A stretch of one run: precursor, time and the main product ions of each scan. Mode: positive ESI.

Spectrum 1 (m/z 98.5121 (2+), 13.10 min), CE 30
55.0548, 151; 57.0453, 205; 58.0292, 149; 70.0655, 532; 71.0604, 101; 72.0449, 114; 79.0546, 144; 81.0702, 772; 82.0289, 98; 96.8427, 999; 100.0756, 740; 188.4293, 91

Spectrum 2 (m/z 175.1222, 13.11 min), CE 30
146.0832, 36; 175.1223, 999

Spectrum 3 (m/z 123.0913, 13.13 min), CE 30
83.0606, 169; 83.9791, 19; 123.0913, 999

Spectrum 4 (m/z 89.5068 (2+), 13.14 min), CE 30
55.0547, 105; 70.0655, 64; 71.0689, 33; 72.0448, 314; 72.0812, 999; 73.0649, 36; 87.0043, 81; 113.9635, 121; 131.9741, 36

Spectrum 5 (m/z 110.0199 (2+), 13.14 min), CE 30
67.9932, 35; 77.9991, 83; 87.0043, 999; 87.5058, 51; 88.0044, 94; 89.5070, 21; 96.0095, 179; 97.0097, 102; 98.5122, 217; 99.5122, 31; 110.0198, 29; 113.9636, 244; 115.9641, 22; 131.9738, 148; 154.9896, 28

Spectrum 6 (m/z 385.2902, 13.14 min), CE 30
83.0856, 6; 109.1009, 7; 299.2753, 5; 340.3017, 15; 385.2906, 999

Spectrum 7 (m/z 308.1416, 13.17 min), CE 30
308.1419, 999; 308.2153, 7; 308.2580, 5; 308.2932, 80

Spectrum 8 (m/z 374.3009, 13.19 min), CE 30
268.2985, 9; 374.3013, 999

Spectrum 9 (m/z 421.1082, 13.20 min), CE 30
157.0466, 12; 305.0624, 5; 305.1092, 7; 349.0994, 12; 375.1078, 10; 376.2526, 10; 421.1091, 999

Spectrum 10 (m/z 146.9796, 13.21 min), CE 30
79.0547, 727; 106.0648, 387; 123.9642, 999; 132.0676, 466

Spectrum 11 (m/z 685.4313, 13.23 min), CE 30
76.1553, 24; 76.1602, 40; 76.2717, 11; 685.4323, 999

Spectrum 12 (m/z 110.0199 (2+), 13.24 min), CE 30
77.9990, 80; 87.0043, 999; 87.5059, 57; 88.0045, 52; 89.5068, 26; 96.0095, 173; 97.0096, 62; 98.5121, 248; 99.0134, 21; 110.0199, 30; 113.9636, 241; 131.9738, 149; 154.9897, 27

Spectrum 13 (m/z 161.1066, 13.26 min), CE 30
146.0833, 18; 161.1067, 999

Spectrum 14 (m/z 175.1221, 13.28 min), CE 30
146.0832, 34; 175.1223, 999

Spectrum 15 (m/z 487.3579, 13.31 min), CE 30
445.2667, 8; 487.3587, 999

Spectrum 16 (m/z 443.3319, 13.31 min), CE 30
261.1294, 7; 443.3325, 999

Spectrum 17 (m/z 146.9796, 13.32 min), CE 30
67.9457, 990; 79.0547, 859; 106.0650, 673; 123.9641, 999; 132.0677, 773

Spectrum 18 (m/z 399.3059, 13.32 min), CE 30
399.1964, 6; 399.3064, 999; 399.4161, 7

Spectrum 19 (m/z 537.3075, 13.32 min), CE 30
299.0609, 7; 537.3082, 999

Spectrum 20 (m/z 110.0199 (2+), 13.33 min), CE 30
77.9991, 67; 87.0043, 999; 87.5059, 48; 88.0044, 65; 89.5068, 28; 96.0095, 192; 97.0097, 60; 98.5122, 233; 99.5124, 20; 110.0199, 32; 113.9636, 241; 131.9739, 134; 154.9896, 23

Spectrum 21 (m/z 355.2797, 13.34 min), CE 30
69.0702, 6; 81.0700, 6; 95.0857, 8; 355.2802, 999

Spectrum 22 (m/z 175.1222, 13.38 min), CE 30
146.0831, 34; 175.1223, 999

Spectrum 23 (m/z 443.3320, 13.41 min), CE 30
443.2047, 9; 443.3326, 999; 443.4612, 6

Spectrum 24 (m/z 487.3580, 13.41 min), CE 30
445.2691, 7; 487.3587, 999

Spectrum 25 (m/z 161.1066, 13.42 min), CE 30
146.0832, 23; 161.1067, 999

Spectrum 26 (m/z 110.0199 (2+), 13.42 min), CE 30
67.9463, 36; 77.9991, 73; 87.0043, 999; 87.5057, 57; 88.0043, 52; 96.0095, 178; 97.0097, 53; 98.5121, 241; 99.5124, 23; 110.0198, 24; 113.9636, 233; 131.9738, 143; 154.9900, 26

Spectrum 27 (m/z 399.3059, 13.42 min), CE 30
73.0289, 19; 399.3064, 999

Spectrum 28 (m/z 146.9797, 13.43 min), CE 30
79.0546, 999; 106.0650, 615; 123.9642, 847; 132.0677, 862

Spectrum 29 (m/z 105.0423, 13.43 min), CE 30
60.0448, 559; 60.0811, 352; 61.0847, 842; 64.9277, 334; 70.0656, 418; 79.0544, 523; 88.0759, 412; 91.0547, 999; 105.0444, 686

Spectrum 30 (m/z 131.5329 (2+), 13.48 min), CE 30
57.8265, 95; 71.0354, 102; 80.9707, 105; 88.0044, 882; 89.0020, 148; 95.4590, 101; 96.8410, 114; 97.0096, 999; 98.0073, 185; 99.5123, 796; 99.8951, 101; 100.5101, 243; 108.5171, 187; 133.0846, 95; 179.0372, 102; 236.3644, 107

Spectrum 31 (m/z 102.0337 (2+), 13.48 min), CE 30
56.9654, 999; 58.5051, 91; 67.5104, 311; 70.0131, 82; 76.5155, 198; 79.0182, 518; 79.5200, 30; 85.5207, 31; 88.0234, 447; 90.5261, 95; 97.0286, 39; 99.5312, 85

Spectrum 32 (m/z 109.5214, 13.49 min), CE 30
74.9980, 34; 77.9991, 77; 86.0067, 52; 87.0043, 999; 88.0045, 228; 96.0094, 172; 97.0096, 220; 98.0137, 67; 106.0148, 26

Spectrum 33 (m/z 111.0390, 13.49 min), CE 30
78.9992, 34; 79.9972, 24; 87.0042, 37; 88.0045, 999; 89.0022, 271; 97.0097, 883; 98.0074, 246; 106.0148, 96; 107.0126, 26

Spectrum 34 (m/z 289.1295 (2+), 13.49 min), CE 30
55.0548, 49; 57.0705, 735; 67.0547, 51; 69.0703, 160; 70.3668, 39; 71.0859, 451; 81.0701, 123; 83.0858, 130; 85.1015, 183; 95.0856, 145; 97.1015, 61; 109.1010, 61; 121.1011, 56; 135.1160, 50; 213.9400, 145; 213.9563, 142; 214.9563, 42; 215.9550, 477; 217.9511, 153; 226.8785, 36; 228.9405, 53; 259.1132, 57; 265.2510, 57; 271.9529, 41; 271.9817, 999; 272.9854, 50; 273.9769, 284; 321.0022, 53; 363.0483, 38; 424.0998, 38; 438.1168, 51; 466.1487, 58; 475.1781, 46; 491.1892, 35; 492.1857, 100; 493.1849, 39

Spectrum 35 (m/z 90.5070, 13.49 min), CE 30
69.9181, 933; 72.0811, 999; 74.8606, 554; 86.7629, 570

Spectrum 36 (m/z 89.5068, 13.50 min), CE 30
67.7808, 118; 67.7835, 544; 67.7875, 778; 72.0811, 670; 72.9374, 175; 87.0043, 999

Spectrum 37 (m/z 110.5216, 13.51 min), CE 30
77.9991, 99; 78.9991, 41; 87.0043, 999; 88.0045, 715; 89.0020, 29; 96.0095, 171; 97.0097, 643; 106.0148, 62

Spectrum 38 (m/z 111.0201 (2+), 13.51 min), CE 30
76.4966, 26; 78.9992, 43; 87.0042, 51; 87.5062, 57; 88.0045, 999; 88.5064, 52; 89.0023, 247; 97.0097, 825; 97.5109, 33; 98.0074, 251; 99.5123, 264; 100.5100, 64; 106.0147, 96; 107.0123, 27; 108.5175, 92; 111.0201, 31; 115.9639, 239; 116.9719, 93; 117.9594, 63; 118.9670, 25; 133.9743, 138; 135.9695, 39; 138.9792, 39

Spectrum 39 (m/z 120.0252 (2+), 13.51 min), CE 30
56.0500, 905; 61.3398, 542; 69.8070, 682; 69.8102, 741; 74.0605, 980; 77.0260, 555; 78.9310, 999; 85.2926, 464; 87.6126, 570; 93.0703, 522; 96.8396, 683; 103.0544, 533; 137.8199, 491; 194.7130, 530; 218.7297, 503

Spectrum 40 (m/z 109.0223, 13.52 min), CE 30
77.9991, 72; 86.0066, 86; 87.0043, 999; 96.0094, 176

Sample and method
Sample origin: Homo sapiens
Sample: time: 72 h pyruvate deprivation; method: positive mode, HSS T3 reversed phase; material: colorectal cancer cells; strain: RKO; treatment: nicotinamide 10 mM for 6 h, then pyruvate deprivation; genotype: wild-type
Dataset: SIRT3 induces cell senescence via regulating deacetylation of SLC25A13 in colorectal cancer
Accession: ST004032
